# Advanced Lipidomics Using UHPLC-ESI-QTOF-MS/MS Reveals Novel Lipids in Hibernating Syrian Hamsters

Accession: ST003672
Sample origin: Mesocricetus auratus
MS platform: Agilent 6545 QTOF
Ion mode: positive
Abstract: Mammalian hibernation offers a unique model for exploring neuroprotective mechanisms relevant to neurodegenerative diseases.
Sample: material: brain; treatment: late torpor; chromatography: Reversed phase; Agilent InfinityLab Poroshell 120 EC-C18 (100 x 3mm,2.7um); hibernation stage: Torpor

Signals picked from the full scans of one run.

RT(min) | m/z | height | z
14.59 | 103.955 | 6.3e2 | -
14.59 | 138.091 | 6.0e2 | -
14.60 | 528.411 | 6.0e2 | -
14.60 | 177.014 | 5.6e2 | -
14.60 | 617.005 | 5.0e2 | -
14.60 | 538.949 | 4.8e2 | -
14.60 | 604.960 | 4.5e2 | -
14.62 | 435.379 | 1.7e3 | -
14.62 | 172.096 | 5.1e2 | -
14.64 | 871.715 | 1.3e3 | -
14.64 | 746.562 | 9.4e2 | -
14.64 | 300.289 | 6.5e2 | -
14.64 | 415.273 | 6.5e2 | -
14.64 | 848.855 | 5.6e2 | -
14.64 | 186.221 | 5.3e2 | -
14.64 | 873.721 | 5.0e2 | -
14.65 | 809.769 | 1.1e3 | 1
14.65 | 101.060 | 6.6e2 | -
14.65 | 150.127 | 5.7e2 | -
14.65 | 341.397 | 5.5e2 | -
14.65 | 737.541 | 5.1e2 | -
14.67 | 319.283 | 6.8e2 | -
14.67 | 221.117 | 6.3e2 | -
14.67 | 151.122 | 6.0e2 | -
14.67 | 485.441 | 5.6e2 | -
14.67 | 962.941 | 5.5e2 | -
14.67 | 436.384 | 4.9e2 | -
14.69 | 271.973 | 9.2e2 | -
14.69 | 416.373 | 6.3e2 | -
14.69 | 334.223 | 5.8e2 | -
14.69 | 550.628 | 5.6e2 | -
14.69 | 464.319 | 4.9e2 | -
14.69 | 258.278 | 4.9e2 | -
14.69 | 224.212 | 4.5e2 | -
14.70 | 599.461 | 7.1e2 | -
14.70 | 270.316 | 5.0e2 | -
14.72 | 131.006 | 2.3e3 | -
14.72 | 377.014 | 1.0e3 | -
14.72 | 779.759 | 9.5e2 | 1
14.72 | 381.341 | 6.6e2 | -
14.72 | 457.288 | 5.5e2 | -
14.72 | 777.779 | 5.3e2 | -
14.72 | 382.404 | 4.8e2 | -
14.72 | 961.937 | 4.6e2 | -
14.74 | 864.799 | 9.2e2 | -
14.74 | 487.012 | 5.2e2 | -
14.74 | 137.107 | 4.6e2 | -
14.74 | 109.076 | 4.6e2 | -
14.75 | 128.126 | 1.2e3 | -
14.75 | 934.925 | 9.9e2 | -
14.75 | 978.945 | 7.0e2 | -
14.75 | 760.578 | 5.5e2 | -
14.75 | 226.183 | 5.3e2 | -
14.75 | 797.019 | 5.1e2 | -
14.77 | 270.000 | 7.0e2 | -
14.79 | 338.255 | 8.1e2 | -
14.79 | 528.409 | 6.6e2 | -
14.79 | 400.377 | 4.8e2 | -
14.80 | 776.572 | 6.7e2 | -
14.80 | 882.820 | 5.8e2 | -
14.80 | 498.401 | 5.7e2 | -
14.80 | 549.971 | 5.6e2 | -
14.80 | 703.536 | 4.8e2 | -
14.80 | 667.644 | 4.6e2 | -
14.82 | 934.891 | 1.1e3 | 1
14.84 | 1009.877 | 8.3e2 | 1
14.84 | 172.133 | 5.5e2 | -
14.84 | 809.734 | 5.2e2 | -
14.84 | 538.948 | 4.6e2 | -
14.84 | 627.491 | 4.4e2 | -
14.85 | 240.153 | 6.5e2 | -
14.85 | 286.961 | 4.7e2 | -
14.85 | 972.934 | 4.6e2 | -
14.85 | 442.338 | 4.5e2 | -
14.85 | 214.011 | 4.4e2 | -
14.87 | 859.715 | 1.5e3 | 1
14.87 | 279.159 | 7.1e2 | -
14.87 | 270.967 | 6.4e2 | -
14.87 | 469.317 | 5.1e2 | -
14.89 | 905.827 | 2.3e3 | 1
14.89 | 443.345 | 9.1e2 | -
14.89 | 374.328 | 6.8e2 | -
14.89 | 787.017 | 6.6e2 | -
14.89 | 522.953 | 6.1e2 | -
14.89 | 759.652 | 6.0e2 | -
14.89 | 372.345 | 5.3e2 | -
14.89 | 361.365 | 4.6e2 | -
14.89 | 890.814 | 4.5e2 | -
14.90 | 838.784 | 3.3e3 | 1
14.90 | 305.303 | 3.2e3 | -
14.90 | 843.740 | 1.4e3 | 1
14.90 | 327.002 | 1.2e3 | -
14.90 | 196.181 | 1.1e3 | -
14.90 | 496.984 | 8.9e2 | -
14.90 | 850.868 | 5.5e2 | -
14.90 | 298.962 | 5.1e2 | -
14.92 | 932.847 | 8.7e2 | -
14.94 | 421.361 | 1.1e3 | -
14.94 | 251.185 | 7.0e2 | -
14.94 | 142.158 | 5.7e2 | -
14.94 | 651.647 | 4.7e2 | -
14.95 | 823.784 | 1.4e3 | -
14.95 | 824.784 | 1.3e3 | -
14.95 | 351.194 | 6.2e2 | -
14.95 | 253.001 | 6.0e2 | -
14.95 | 311.183 | 6.0e2 | -
14.95 | 361.223 | 4.6e2 | -
14.95 | 407.341 | 4.5e2 | -
14.97 | 931.844 | 1.2e3 | -
14.97 | 697.652 | 5.4e2 | -
14.97 | 774.981 | 5.2e2 | -
14.97 | 320.295 | 4.8e2 | -
14.97 | 604.977 | 4.7e2 | -
14.97 | 777.779 | 4.5e2 | -
14.97 | 673.529 | 4.5e2 | -
14.97 | 528.436 | 4.4e2 | -
14.99 | 742.993 | 7.0e2 | -
14.99 | 256.299 | 6.0e2 | -
14.99 | 270.997 | 5.3e2 | -
15.00 | 399.356 | 1.0e3 | -
15.00 | 386.381 | 7.5e2 | -
15.00 | 430.292 | 6.2e2 | -
15.00 | 702.974 | 5.9e2 | -
15.00 | 168.151 | 5.6e2 | -
15.00 | 341.397 | 5.5e2 | -
15.00 | 187.031 | 5.4e2 | -
15.02 | 985.890 | 2.2e3 | 1
15.02 | 944.859 | 8.1e2 | -
15.02 | 181.170 | 6.4e2 | -
15.02 | 585.445 | 6.3e2 | -
15.02 | 267.053 | 5.7e2 | -
15.02 | 414.981 | 5.6e2 | -
15.04 | 171.156 | 2.0e3 | -
15.04 | 959.875 | 7.0e2 | 1
15.04 | 866.982 | 7.0e2 | -
15.04 | 466.368 | 5.9e2 | -
15.04 | 361.365 | 5.8e2 | -
15.04 | 334.223 | 4.5e2 | -
15.04 | 565.967 | 4.4e2 | -
15.05 | 948.942 | 1.0e3 | 1
15.05 | 284.179 | 5.5e2 | -
15.05 | 358.982 | 5.4e2 | -
15.05 | 484.385 | 4.9e2 | -
15.09 | 992.963 | 7.4e2 | 1
15.10 | 226.992 | 1.1e3 | -
15.10 | 172.096 | 6.2e2 | -
15.10 | 138.091 | 5.6e2 | -
15.10 | 721.008 | 5.1e2 | -
15.10 | 697.653 | 4.9e2 | -
15.10 | 494.566 | 4.7e2 | -
15.10 | 667.644 | 4.5e2 | -
15.12 | 215.983 | 7.0e2 | -
15.12 | 443.012 | 6.9e2 | -
15.12 | 1033.980 | 4.6e2 | -
15.12 | 137.107 | 4.6e2 | -
15.12 | 383.330 | 4.5e2 | -
15.14 | 114.111 | 1.8e3 | -
15.14 | 971.875 | 1.7e3 | 1
15.14 | 169.133 | 9.1e2 | -
15.14 | 1023.891 | 9.0e2 | -
15.14 | 228.196 | 6.9e2 | -
15.14 | 736.996 | 5.5e2 | -
15.14 | 696.438 | 5.4e2 | -
15.14 | 148.097 | 5.1e2 | -
15.14 | 339.038 | 4.5e2 | -
15.15 | 372.322 | 7.6e2 | -
15.15 | 227.216 | 5.8e2 | -
15.15 | 689.521 | 5.3e2 | -
15.17 | 621.520 | 7.2e2 | -
15.17 | 906.846 | 6.6e2 | -
15.17 | 240.154 | 5.1e2 | -
15.17 | 439.148 | 5.0e2 | -
15.17 | 286.960 | 4.7e2 | -
15.19 | 904.833 | 1.4e3 | -
15.19 | 909.787 | 9.1e2 | 1
15.19 | 465.331 | 7.7e2 | -
15.19 | 1024.896 | 6.6e2 | -
15.19 | 485.440 | 6.4e2 | -
15.19 | 699.594 | 5.9e2 | -
15.19 | 270.001 | 5.6e2 | -
15.19 | 108.081 | 5.5e2 | -
15.19 | 446.260 | 5.1e2 | -
15.19 | 378.331 | 4.6e2 | -
15.20 | 925.763 | 9.0e2 | 1
15.20 | 899.747 | 8.8e2 | -
15.22 | 878.816 | 1.7e3 | -
15.22 | 202.217 | 1.1e3 | -
15.22 | 883.771 | 7.1e2 | 1
15.22 | 123.092 | 5.3e2 | -
15.22 | 523.433 | 5.0e2 | -
15.22 | 680.483 | 5.0e2 | -
15.22 | 170.998 | 4.6e2 | -
15.22 | 528.437 | 4.6e2 | -
15.24 | 857.756 | 2.9e3 | 1
15.24 | 873.730 | 2.5e3 | 1
15.24 | 256.998 | 1.8e3 | -
15.24 | 336.311 | 8.9e2 | -
15.24 | 365.105 | 6.2e2 | -
15.24 | 454.374 | 5.8e2 | -
15.25 | 187.031 | 5.4e2 | -
